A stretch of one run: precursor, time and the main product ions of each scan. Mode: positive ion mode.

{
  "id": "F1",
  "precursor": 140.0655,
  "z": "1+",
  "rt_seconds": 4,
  "peakList": [[55.937,3],[58.064,100],[58.937,25],[60.984,56],[62.983,55],[67.050,39],[69.037,40]]
}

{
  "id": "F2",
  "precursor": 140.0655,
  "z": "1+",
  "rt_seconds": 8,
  "peakList": [[53.002,3],[80.992,2],[81.054,8],[83.928,5],[96.078,75],[96.920,8],[97.080,16],[98.990,2],[112.990,7],[114.964,4],[121.951,2],[131.975,3],[140.069,100]]
}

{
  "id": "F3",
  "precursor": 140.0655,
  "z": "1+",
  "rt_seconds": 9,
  "peakList": [[53.001,100],[56.964,67],[57.943,11],[70.067,18],[70.961,35],[80.995,16],[81.056,22],[96.080,92],[97.086,15],[98.079,26],[140.069,45]]
}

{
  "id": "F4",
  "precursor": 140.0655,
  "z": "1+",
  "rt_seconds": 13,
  "peakList": [[53.000,4],[57.933,12],[67.055,5],[70.959,25],[72.938,9],[81.057,23],[82.050,23],[92.971,20],[93.070,13],[96.078,100],[127.063,5]]
}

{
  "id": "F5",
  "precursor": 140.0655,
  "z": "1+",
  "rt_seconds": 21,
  "peakList": [[80.991,1],[82.047,3],[95.050,3],[95.068,3],[96.078,32],[97.081,8],[97.941,6],[114.947,1],[122.057,5],[140.068,100]]
}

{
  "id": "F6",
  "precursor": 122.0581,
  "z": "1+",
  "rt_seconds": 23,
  "peakList": [[54.023,21],[55.009,18],[67.043,28],[68.047,18],[69.019,11],[70.053,20],[77.026,14],[78.023,62],[79.004,16],[80.038,100],[81.026,24],[82.017,11],[94.016,24],[94.053,92],[94.984,19],[95.059,21],[96.030,19],[96.069,15],[96.948,23],[97.064,13],[104.044,15],[106.019,19]]
}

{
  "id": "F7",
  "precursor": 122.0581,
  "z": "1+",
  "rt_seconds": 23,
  "peakList": [[51.012,44],[52.009,18],[52.021,9],[53.030,79],[54.026,14],[55.043,10],[56.041,10],[65.028,6],[66.031,5],[67.007,6],[67.032,7],[78.022,100],[79.013,5],[79.031,16],[80.038,45],[81.046,8],[93.027,4],[94.019,11],[94.053,10],[107.057,6],[108.029,8],[109.038,5]]
}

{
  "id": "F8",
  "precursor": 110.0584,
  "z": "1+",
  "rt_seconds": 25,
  "peakList": [[52.010,20],[53.030,36],[55.045,16],[55.923,21],[56.041,21],[65.029,42],[66.021,20],[67.010,28],[67.033,100],[68.037,23],[70.019,19],[80.039,92],[81.043,17],[81.924,16],[82.027,16],[82.055,33],[82.968,25],[92.040,76],[93.040,29],[94.053,16],[95.027,19],[108.037,19]]
}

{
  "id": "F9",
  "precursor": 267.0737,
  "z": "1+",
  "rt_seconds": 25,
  "peakList": [[155.931,4],[170.957,6],[203.069,100],[204.073,18],[223.037,4]]
}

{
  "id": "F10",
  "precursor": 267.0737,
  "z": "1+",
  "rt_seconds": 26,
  "peakList": [[203.072,33],[204.077,18],[223.049,2],[241.031,7],[267.073,100]]
}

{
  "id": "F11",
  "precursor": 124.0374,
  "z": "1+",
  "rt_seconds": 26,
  "peakList": [[51.019,10],[53.034,27],[54.037,9],[67.013,5],[68.046,5],[70.060,14],[77.033,6],[78.029,98],[79.033,7],[80.046,100],[81.050,4],[82.026,4],[85.041,3],[94.023,6],[95.011,4],[96.036,4],[105.026,8],[106.021,12],[106.057,6],[109.044,7],[110.016,9],[122.017,13]]
}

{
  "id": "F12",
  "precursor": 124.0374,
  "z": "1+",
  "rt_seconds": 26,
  "peakList": [[51.019,21],[52.013,12],[52.028,5],[53.035,100],[54.028,6],[55.935,3],[57.930,5],[63.018,7],[66.029,5],[67.047,6],[78.029,55],[79.038,18],[80.045,88],[108.038,8]]
}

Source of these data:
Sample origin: Antarctic bacteria
MS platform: Agilent QTOF
Treatment: untreated control
Medium: ISP2
Data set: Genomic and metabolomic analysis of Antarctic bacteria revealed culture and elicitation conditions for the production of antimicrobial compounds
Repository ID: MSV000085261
